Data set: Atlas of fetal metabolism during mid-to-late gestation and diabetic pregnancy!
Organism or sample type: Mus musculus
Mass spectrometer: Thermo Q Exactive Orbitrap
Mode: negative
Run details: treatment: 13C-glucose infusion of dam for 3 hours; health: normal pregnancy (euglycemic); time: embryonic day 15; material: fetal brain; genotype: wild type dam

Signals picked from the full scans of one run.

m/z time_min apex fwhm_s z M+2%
236.993 5.46 3.3e4 32 - -
297.014 5.46 2.9e4 28 - -
379.992 5.46 2.7e4 28 - -
239.017 5.46 2.2e4 22 - -
514.098 5.46 1.9e4 12 - -
224.037 5.46 1.8e4 22 - -
359.076 5.46 1.8e4 13 - -
350.055 5.46 1.7e4 16 - -
191.047 5.51 1.6e5 25 - -
198.963 5.51 1.4e5 25 - -
171.065 5.51 1.4e5 35 - -
190.948 5.51 1.2e5 32 - -
191.028 5.51 1.1e5 44 - -
182.991 5.51 1.1e5 91 - -
190.992 5.51 9.7e4 45 - -
391.032 5.51 8.9e4 22 - -
371.974 5.51 7.9e4 44 - -
128.979 5.51 6.3e4 45 - -
191.026 5.51 6.2e4 54 - -
129.003 5.51 5.1e4 51 - -
191.030 5.51 4.1e4 38 - -
261.012 5.51 3.6e4 32 - -
264.060 5.51 3.3e4 25 - -
261.005 5.51 3.3e4 29 - -
349.051 5.51 3.0e4 32 - -
465.088 5.51 2.5e4 19 - -
402.106 5.51 2.5e4 38 - -
191.004 5.51 2.5e4 19 - -
450.947 5.51 2.4e4 48 - -
191.000 5.51 2.3e4 29 - -
182.946 5.51 2.0e4 73 - -
453.165 5.51 1.6e4 16 - -
185.042 5.51 1.5e4 25 - -
395.035 5.51 1.4e4 25 - -
435.088 5.56 1.0e5 26 1 -
182.936 5.56 1.0e5 23 - -
116.037 5.56 7.3e4 26 - -
199.109 5.56 6.1e4 25 - -
116.086 5.56 4.9e4 16 - -
217.015 5.56 3.2e4 22 - -
236.059 5.56 2.8e4 23 - -
116.053 5.56 2.2e4 19 - -
152.070 5.56 1.9e4 92 - -
432.106 5.56 1.7e4 25 - -
365.083 5.56 1.6e4 16 - -
286.991 5.56 1.6e4 19 - -
77.013 5.56 1.5e4 54 - -
129.034 5.62 7.8e4 25 - -
129.001 5.62 6.7e4 22 - -
433.122 5.62 6.5e4 19 - -
265.044 5.62 4.3e4 32 - -
213.001 5.62 4.3e4 32 - -
129.013 5.62 3.6e4 48 - -
191.007 5.62 3.5e4 60 - -
412.108 5.62 3.0e4 57 - -
191.033 5.62 1.9e4 19 - -
185.154 5.62 1.6e4 63 - -
113.059 5.62 1.6e4 88 - -
433.072 5.62 1.4e4 19 - -
152.994 5.67 1.7e5 29 - -
187.096 5.67 8.2e4 29 - -
364.984 5.67 5.9e4 45 - -
129.023 5.67 4.3e4 54 - -
150.041 5.67 4.2e4 26 - -
343.052 5.67 3.7e4 22 - -
191.054 5.67 3.5e4 35 - -
433.193 5.67 3.3e4 29 - -
129.022 5.67 2.9e4 44 - -
184.931 5.67 2.7e4 41 - -
129.037 5.67 2.7e4 32 - -
454.149 5.67 2.3e4 19 - -
308.098 5.67 1.9e4 19 - -
327.044 5.67 1.3e4 13 - -
233.077 5.73 1.1e5 29 - -
191.087 5.73 1.1e5 35 - -
376.118 5.73 8.1e4 48 - -
116.103 5.73 7.1e4 19 - -
129.057 5.73 5.7e4 48 - -
184.967 5.73 4.8e4 63 - -
377.141 5.73 2.6e4 23 - -
279.098 5.73 2.2e4 29 - -
182.980 5.73 1.8e4 19 - -
257.924 5.73 1.8e4 26 - -
160.948 5.73 1.7e4 35 - -
392.167 5.73 1.6e4 19 - -
165.076 5.78 9.3e4 26 - -
143.045 5.78 5.1e4 26 - -
298.913 5.78 2.7e4 29 - -
208.069 5.78 2.5e4 13 - -
345.022 5.78 2.4e4 23 - -
174.059 5.78 2.1e4 23 - -
188.938 5.78 1.8e4 22 - -
194.990 5.78 1.7e4 13 - -
166.956 5.78 1.6e4 26 - -
470.008 5.78 1.5e4 19 - -
784.148 5.84 1.0e5 22 1 -
154.946 5.84 4.5e4 94 - -
391.570 5.84 3.5e4 22 - -
134.972 5.84 3.0e4 26 - -
367.117 5.84 2.8e4 60 - -
